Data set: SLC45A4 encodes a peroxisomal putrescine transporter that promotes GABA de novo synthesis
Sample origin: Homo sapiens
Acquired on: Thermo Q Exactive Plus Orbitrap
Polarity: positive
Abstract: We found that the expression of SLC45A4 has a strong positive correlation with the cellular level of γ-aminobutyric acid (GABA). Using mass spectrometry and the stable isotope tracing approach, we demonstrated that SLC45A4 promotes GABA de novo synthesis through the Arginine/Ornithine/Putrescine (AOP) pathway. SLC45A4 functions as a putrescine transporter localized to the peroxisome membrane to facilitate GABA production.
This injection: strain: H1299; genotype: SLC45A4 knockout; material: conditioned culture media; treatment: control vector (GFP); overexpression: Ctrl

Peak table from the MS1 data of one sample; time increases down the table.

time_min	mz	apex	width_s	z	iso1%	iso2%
5.15	243.083	4.8e4	50	-	-	-
5.15	269.016	1.2e5	85	-	-	-
5.15	195.186	4.4e4	42	-	-	-
5.16	254.005	1.5e5	47	-	-	-
5.16	227.992	1.4e5	6	-	-	-
5.16	304.285	7.2e4	21	-	-	-
5.16	182.102	6.5e4	5	-	-	-
5.16	185.081	5.3e4	63	-	-	-
5.16	229.987	5.0e4	6	-	-	-
5.16	233.005	4.9e4	32	-	-	-
5.16	163.983	4.3e4	25	-	-	-
5.17	400.254	4.4e4	29	-	-	-
5.17	182.978	2.3e5	84	-	-	-
5.17	133.983	1.4e5	7	-	-	-
5.18	403.101	4.9e4	37	-	-	-
5.18	327.142	5.9e4	9	-	-	-
5.20	591.938	1.5e5	2	-	-	-
5.20	574.912	1.2e5	2	-	-	-
5.20	610.932	8.4e4	1	-	-	-
5.20	550.913	5.5e4	2	-	-	-
5.20	230.248	7.7e4	16	-	-	-
5.20	282.191	5.6e4	143	-	-	-
5.20	237.169	4.3e4	16	-	-	-
5.21	158.191	4.2e4	7	-	-	-
5.21	393.265	9.1e4	6	-	-	-
5.21	363.228	5.2e4	34	-	-	-
5.21	129.019	4.6e4	35	-	-	-
5.21	525.344	4.5e4	5	-	-	-
5.22	101.071	1.6e5	58	-	-	-
5.22	230.989	1.0e5	50	-	-	-
5.22	238.165	5.1e4	78	-	-	-
5.22	286.126	4.8e4	15	-	-	-
5.22	182.139	4.5e4	49	-	-	-
5.22	355.233	4.2e4	8	-	-	-
5.24	326.217	5.7e4	18	-	-	-
5.24	368.255	5.5e4	4	-	-	-
5.24	371.252	4.5e4	3	-	-	-
5.24	307.187	1.6e5	12	-	-	-
5.24	207.018	1.4e5	30	-	-	-
5.24	459.304	1.2e5	6	2	41	-
5.24	548.365	1.2e5	6	-	-	-
5.24	437.291	1.2e5	6	2	42	-
5.24	415.278	1.2e5	6	2	48	-
5.24	351.213	1.2e5	9	-	-	-
5.24	504.338	1.1e5	10	-	-	-
5.24	592.391	9.9e4	6	-	-	-
5.24	169.170	9.6e4	7	-	-	-
5.24	460.312	9.6e4	11	-	-	-
5.24	226.034	9.1e4	41	-	-	-
5.24	680.443	8.7e4	7	-	-	-
5.24	636.417	8.4e4	7	-	-	-
5.24	416.286	8.3e4	8	-	-	-
5.24	328.212	7.7e4	6	-	-	-
5.24	481.317	7.6e4	6	-	-	-
5.24	395.239	7.2e4	7	-	-	-
5.24	503.330	7.2e4	7	-	-	-
5.24	724.469	6.9e4	7	-	-	-
5.24	155.118	6.5e4	38	-	-	-
5.24	267.180	5.9e4	18	-	-	-
5.24	186.953	5.8e4	28	-	-	-
5.24	322.186	5.8e4	17	-	-	-
5.24	174.149	4.9e4	15	-	-	-
5.24	369.224	4.9e4	46	-	-	-
5.24	332.183	4.6e4	4	-	-	-
5.24	198.149	4.5e4	41	-	-	-
5.24	209.139	4.4e4	34	-	-	-
5.24	285.143	4.2e4	6	-	-	-
5.24	179.128	4.2e4	11	-	-	-
5.25	214.984	1.0e5	10	-	-	-
5.25	289.162	4.8e4	12	-	-	-
5.25	180.982	4.7e4	13	-	-	-
5.26	134.118	9.1e4	6	-	-	-
5.26	216.979	5.2e4	12	-	-	-
5.26	211.181	4.7e4	5	-	-	-
5.26	227.187	4.7e4	14	-	-	-
5.26	263.160	2.1e5	15	-	-	-
5.26	183.085	1.8e5	15	-	-	-
5.26	194.998	1.3e5	23	-	-	-
5.26	591.938	1.1e5	2	-	-	-
5.26	574.912	9.6e4	2	-	-	-
5.26	610.932	7.3e4	1	-	-	-
5.26	123.044	5.9e4	14	-	-	-
5.26	550.912	4.5e4	1	-	-	-
5.27	297.218	1.3e5	7	-	-	-
5.27	90.092	1.0e5	57	-	-	-
5.27	564.360	8.8e4	8	-	-	-
5.27	169.002	6.0e4	36	-	-	-
5.27	652.413	4.3e4	5	-	-	-
5.27	296.171	4.3e4	44	-	-	-
5.28	165.055	1.9e5	14	-	-	-
5.28	178.986	1.3e5	30	-	-	-
5.28	520.334	1.2e5	9	-	-	-
5.28	608.386	5.9e4	9	-	-	-
5.28	648.381	4.6e4	5	-	-	-
5.28	476.307	1.7e5	12	-	-	-
5.28	208.935	8.3e4	27	-	-	-
5.28	282.120	7.0e4	8	-	-	-
5.28	209.013	5.8e4	29	-	-	-
5.28	241.116	5.2e4	15	-	-	-
5.28	344.207	4.8e4	10	-	-	-
5.28	560.328	4.3e4	8	-	-	-
5.28	172.097	4.3e4	3	-	-	-
5.29	185.165	9.5e4	14	-	-	-
5.29	200.968	7.0e4	30	-	-	-
5.29	716.937	4.5e4	7	-	-	-
5.30	136.076	1.8e5	16	-	-	-
5.30	155.154	4.3e4	10	-	-	-
5.31	628.383	1.6e5	10	2	67	-
5.31	650.898	1.1e5	7	-	-	-
5.31	694.422	1.0e5	11	2	58	-
5.31	738.950	4.7e4	5	-	-	-
5.31	584.357	1.7e5	11	2	58	-
5.31	606.872	9.8e4	10	2	51	-
5.31	496.304	9.5e4	12	2	63	-
5.31	345.232	8.4e4	21	-	-	-
5.31	389.258	7.0e4	16	-	-	-
5.31	323.197	6.1e4	29	-	-	-
5.31	451.289	4.8e4	3	-	-	-
5.31	474.793	4.6e4	7	-	-	-
5.33	672.409	1.2e5	10	2	62	-
5.33	716.436	6.6e4	10	-	-	-
5.33	452.278	6.2e4	14	-	-	-
5.33	253.175	5.6e4	29	-	-	-
5.33	540.331	1.4e5	12	2	62	-
5.33	562.845	1.1e5	10	2	38	-
5.33	163.100	6.6e4	12	-	-	-
5.33	738.448	6.2e4	7	-	-	-
5.33	89.054	4.3e4	6	-	-	-
5.34	650.396	1.5e5	11	1	31	-
5.34	232.047	7.3e4	64	-	-	-
5.34	305.158	6.3e4	35	-	-	-
5.35	518.318	1.5e5	12	2	53	-
5.35	261.131	1.2e5	28	-	-	-
5.35	430.265	5.9e4	36	-	-	-
5.35	562.344	1.8e5	11	1	22	-
5.35	606.370	1.8e5	11	-	-	-
5.35	322.213	8.0e4	17	-	-	-
5.35	240.152	7.6e4	26	-	-	-
5.35	253.045	7.6e4	79	-	-	-
5.35	174.113	7.4e4	15	-	-	-
5.35	282.155	5.5e4	231	-	-	-
5.35	319.137	4.7e4	27	-	-	-
5.35	119.086	4.3e4	29	-	-	-
5.36	474.291	1.1e5	16	-	-	-
5.36	245.100	9.1e4	49	-	-	-
5.37	126.066	4.4e4	14	-	-	-
5.38	107.967	1.2e5	65	-	-	-
5.40	146.019	5.3e4	30	-	-	-
5.40	183.161	5.0e4	23	-	-	-
5.40	203.996	6.7e4	63	-	-	-
5.40	177.038	6.4e4	27	-	-	-
5.40	226.165	4.9e4	47	-	-	-
5.41	181.015	1.4e5	40	-	-	-
5.41	216.028	1.1e5	51	-	-	-
5.41	242.023	7.5e4	51	-	-	-
5.41	183.062	6.3e4	36	-	-	-
5.41	141.984	1.4e5	52	-	-	-
5.41	262.982	1.0e5	22	-	-	-
5.41	218.023	4.8e4	13	-	-	-
5.41	151.197	4.5e4	7	-	-	-
5.42	128.954	1.2e5	23	-	-	-
5.42	178.994	5.3e4	33	-	-	-
5.43	166.052	1.2e5	41	-	-	-
5.43	204.994	1.1e5	52	-	-	-
5.43	186.996	5.2e4	20	-	-	-
5.43	159.113	4.3e4	20	-	-	-
5.44	200.034	1.4e5	25	-	-	-
5.44	280.954	1.2e5	23	-	-	-
5.44	184.057	7.6e4	22	-	-	-
5.44	241.973	5.9e4	29	-	-	-
5.44	206.028	5.5e4	24	-	-	-
5.44	451.288	4.6e4	12	-	-	-
5.44	202.001	1.7e5	52	-	-	-
5.44	167.049	1.5e5	47	-	-	-
5.44	159.970	1.1e5	51	-	-	-
5.44	158.013	6.5e4	35	-	-	-
5.44	166.055	5.9e4	34	-	-	-
5.44	289.162	4.2e4	3	-	-	-
5.45	184.046	1.1e5	47	-	-	-
5.45	201.997	7.8e4	15	-	-	-
5.45	199.999	6.5e4	51	-	-	-
5.45	141.102	4.3e4	12	-	-	-
5.45	473.301	4.3e4	11	-	-	-
5.46	129.139	4.3e4	8	-	-	-
5.47	187.058	7.2e4	10	-	-	-
5.47	588.959	5.5e4	8	-	-	-
5.47	573.936	5.1e4	5	-	-	-
5.47	213.153	4.5e4	17	-	-	-
5.48	160.097	4.6e4	21	-	-	-
5.48	206.078	1.3e5	48	-	-	-
5.48	256.024	6.0e4	23	-	-	-
5.48	183.010	5.8e4	39	-	-	-
5.48	139.018	5.5e4	29	-	-	-
5.49	72.082	2.2e5	10	-	-	-
5.49	309.218	8.3e4	22	-	-	-
5.49	250.058	4.9e4	54	-	-	-
5.49	177.112	4.5e4	56	-	-	-
5.49	318.264	5.4e4	32	-	-	-
5.50	178.123	1.9e5	134	-	-	-
5.50	429.275	4.3e4	15	-	-	-
5.51	460.276	4.5e4	24	-	-	-
5.52	227.992	1.4e5	7	-	-	-
5.52	275.110	1.2e5	28	-	-	-
5.52	210.019	5.2e4	10	-	-	-
5.52	250.995	5.1e4	10	-	-	-
5.52	229.987	4.8e4	6	-	-	-
5.52	133.983	2.0e5	13	-	-	-
5.55	204.123	9.3e4	8	-	-	-
5.55	155.076	4.2e4	10	-	-	-
5.56	126.022	1.2e5	10	-	-	-
5.57	197.122	4.6e4	36	-	-	-
5.61	218.034	6.5e4	46	-	-	-
5.61	575.913	4.8e4	3	-	-	-
5.62	597.912	9.0e4	26	-	-	-
5.62	611.944	8.0e4	4	1	57	-
5.62	400.254	4.8e4	22	-	-	-
5.62	188.128	4.4e4	29	-	-	-
5.62	574.912	1.9e5	4	-	-	-
5.62	550.912	1.1e5	5	-	-	-
5.62	610.932	9.5e4	7	-	-	-
5.62	203.934	8.9e4	26	-	-	-
5.62	298.186	7.8e4	30	-	-	-
5.62	533.884	6.5e4	8	-	-	-
5.62	567.939	5.9e4	6	-	-	-
5.62	589.943	5.9e4	5	-	-	-
5.63	113.108	1.2e5	53	-	-	-
5.63	143.118	6.6e4	153	-	-	-
5.63	312.165	4.9e4	205	-	-	-
5.63	406.280	4.3e4	4	-	-	-
5.64	124.024	5.2e4	34	-	-	-
5.65	250.025	4.6e4	15	-	-	-
5.65	225.072	1.6e5	47	-	-	-
5.65	185.021	9.5e4	47	-	-	-
5.65	163.109	5.7e4	6	-	-	-
5.65	402.212	4.4e4	4	-	-	-
5.66	233.100	4.8e4	8	-	-	-
5.66	111.017	4.4e4	22	-	-	-
5.66	155.076	4.2e4	7	-	-	-
5.67	174.014	7.1e4	6	-	-	-
5.67	269.045	6.9e4	6	-	-	-
5.68	242.053	7.4e4	48	-	-	-
5.68	253.128	6.0e4	30	-	-	-
5.68	342.239	5.2e4	62	-	-	-
5.69	198.952	7.7e4	7	-	-	-
5.69	284.990	4.6e4	3	-	-	-
5.69	123.941	4.5e4	7	-	-	-
5.69	460.276	4.3e4	6	-	-	-
5.69	140.082	4.3e4	31	-	-	-
5.69	145.097	4.2e4	7	-	-	-
5.69	269.979	4.2e4	3	-	-	-
5.69	178.881	1.5e5	6	-	-	-
5.70	197.968	1.3e5	4	-	-	-
5.70	335.106	1.6e5	12	-	-	-
5.71	189.988	7.6e4	5	-	-	-
5.71	121.102	5.1e4	8	-	-	-
5.72	227.944	4.7e4	4	-	-	-
5.72	266.109	4.6e4	6	-	-	-
5.73	144.928	1.5e5	11	-	-	-
5.73	205.962	1.3e5	6	-	-	-
5.73	278.956	8.3e4	9	-	-	-
5.73	208.255	5.5e4	12	-	-	-
5.74	112.113	1.3e5	27	-	-	-
5.74	149.957	1.1e5	11	-	-	-
5.74	118.075	4.7e4	6	-	-	-
5.74	243.918	5.0e4	4	-	-	-
5.75	144.048	1.6e5	8	-	-	-
5.75	202.969	7.4e4	9	-	-	-
5.75	255.952	5.7e4	8	-	-	-
5.75	285.953	5.7e4	9	-	-	-
5.75	300.964	4.9e4	8	-	-	-
5.75	305.100	9.9e4	12	-	-	-
5.75	122.946	4.7e4	8	-	-	-
5.75	75.101	4.6e4	30	-	-	-
5.76	122.925	1.5e5	6	-	-	-
5.76	139.915	1.4e5	10	-	-	-
5.76	135.176	6.6e4	17	-	-	-
5.76	122.965	5.7e4	8	-	-	-
5.76	176.009	5.5e4	7	-	-	-
5.77	236.915	9.4e4	5	-	-	-
5.77	216.837	7.4e4	10	-	-	-
5.77	196.853	6.0e4	10	-	-	-
5.77	393.152	4.6e4	6	-	-	-
5.77	347.183	4.5e4	8	-	-	-
5.77	196.953	1.6e5	9	-	-	-
5.77	365.157	1.6e5	11	-	-	-
5.77	232.811	1.3e5	8	-	-	-
5.77	635.856	1.2e5	7	-	-	-
5.77	409.184	9.7e4	11	-	-	-
5.77	257.090	8.3e4	10	-	-	-
5.77	379.137	6.5e4	10	-	-	-
5.77	293.100	6.1e4	11	-	-	-
5.77	220.942	5.4e4	6	-	-	-
5.77	207.237	5.3e4	11	-	-	-
5.77	593.846	4.7e4	4	-	-	-
5.78	353.079	1.8e5	10	1	22	-
5.78	315.084	1.8e5	10	-	-	-
5.78	261.074	1.6e5	10	-	-	-
5.78	312.902	1.5e5	7	-	-	-
5.78	291.084	1.5e5	12	-	-	-
5.78	289.141	1.3e5	8	-	-	-
5.78	214.926	1.2e5	10	-	-	-
5.78	249.073	1.2e5	21	-	-	-
5.78	191.982	1.0e5	5	-	-	-
5.78	255.063	9.6e4	11	-	-	-
5.78	301.116	7.1e4	7	-	-	-
5.78	216.868	6.7e4	6	-	-	-
5.78	81.988	6.2e4	11	-	-	-
5.78	453.210	5.6e4	11	-	-	-
5.78	203.886	5.5e4	5	-	-	-
5.78	611.944	5.5e4	6	-	-	-
5.78	303.121	4.3e4	6	-	-	-
5.78	96.928	2.3e5	7	-	-	-
5.78	294.930	2.0e5	6	-	-	-
5.78	296.928	1.1e5	10	-	-	-
5.78	277.084	1.0e5	8	-	-	-
5.78	162.900	1.0e5	8	-	-	-
5.78	314.898	7.1e4	6	-	-	-
5.78	258.074	6.9e4	10	-	-	-
5.78	409.272	5.9e4	9	-	-	-
5.78	153.209	5.1e4	10	-	-	-
5.78	167.929	4.3e4	6	-	-	-
5.79	202.926	1.2e5	8	-	-	-
5.79	232.842	4.6e4	4	-	-	-
5.79	213.064	4.3e4	5	-	-	-
5.79	112.896	1.4e5	9	-	-	-
5.79	138.920	9.6e4	7	-	-	-
5.79	153.206	7.8e4	26	-	-	-
5.79	224.908	5.8e4	12	-	-	-
5.79	349.126	5.8e4	10	-	-	-
5.79	279.102	5.3e4	11	-	-	-
5.79	158.040	5.2e4	6	-	-	-
5.79	205.143	4.5e4	5	-	-	-
5.80	217.047	1.4e5	10	-	-	-
5.80	240.882	1.1e5	8	-	-	-
5.80	117.030	5.5e4	36	-	-	-
5.80	192.028	5.2e4	6	-	-	-
5.80	278.108	4.8e4	9	-	-	-
5.80	119.086	4.8e4	5	-	-	-
5.81	177.135	2.3e5	11	-	-	-
5.81	401.175	9.2e4	11	-	-	-
5.81	213.942	2.0e5	11	-	-	-
5.81	209.261	1.9e5	19	-	-	-
5.81	319.116	5.3e4	13	-	-	-
5.82	160.181	8.3e4	26	-	-	-
5.82	244.035	4.8e4	9	-	-	-
5.82	205.047	5.0e4	7	-	-	-
5.83	316.995	4.9e4	6	-	-	-
5.84	221.007	8.7e4	13	-	-	-
5.85	151.197	2.3e5	27	-	-	-
5.85	219.027	2.1e5	7	-	-	-
5.85	193.012	1.3e5	11	-	-	-
5.85	278.956	5.2e4	2	-	-	-
5.85	198.018	5.1e4	9	-	-	-
5.85	219.039	5.0e4	6	-	-	-
5.85	253.175	4.4e4	7	-	-	-
5.86	193.108	5.2e4	245	-	-	-
5.86	236.018	5.0e4	7	-	-	-
5.86	206.129	4.5e4	2	-	-	-
5.86	606.370	4.3e4	2	-	-	-
5.86	143.057	4.2e4	2	-	-	-
5.86	196.023	1.5e5	5	-	-	-
5.86	275.110	5.2e4	3	-	-	-
5.86	553.914	4.4e4	2	-	-	-
5.87	273.074	2.2e5	7	-	-	-
5.87	252.171	1.3e5	15	-	-	-
5.87	100.087	1.1e5	37	-	-	-
5.87	203.032	9.3e4	9	-	-	-
5.87	126.991	9.0e4	8	-	-	-
5.87	242.029	8.2e4	8	-	-	-
5.87	193.996	6.5e4	7	-	-	-
5.87	74.061	5.1e4	38	-	-	-
5.87	178.108	4.9e4	33	-	-	-
5.87	177.018	4.5e4	5	-	-	-
5.87	247.058	1.5e5	13	-	-	-
5.87	591.073	6.4e4	2	-	-	-
5.87	454.936	6.2e4	3	-	-	-
5.87	73.029	4.3e4	32	-	-	-
5.88	269.019	1.1e5	12	-	-	-
5.88	575.099	1.0e5	5	-	-	-
5.88	438.379	4.9e4	7	-	-	-
5.88	398.970	4.6e4	3	-	-	-
5.88	309.217	4.4e4	7	-	-	-
5.88	305.158	4.2e4	4	-	-	-
5.88	155.076	6.3e4	15	-	-	-
5.88	375.030	5.8e4	5	-	-	-
5.88	209.173	5.7e4	2	-	-	-
5.89	221.140	1.7e5	16	-	-	-
5.89	348.157	9.7e4	8	-	-	-
5.90	214.988	2.0e5	45	-	-	-
5.90	553.117	1.3e5	5	-	-	-
5.90	335.182	8.8e4	15	-	-	-
5.90	127.087	8.6e4	61	-	-	-
5.90	559.124	7.7e4	7	-	-	-
5.90	332.982	7.1e4	6	-	-	-
5.90	256.133	6.7e4	6	-	-	-
5.90	223.059	5.9e4	16	-	-	-
5.90	163.112	5.7e4	246	-	-	-
5.90	353.186	5.1e4	6	-	-	-
5.90	237.091	1.1e5	7	-	-	-
5.90	99.092	5.4e4	4	-	-	-
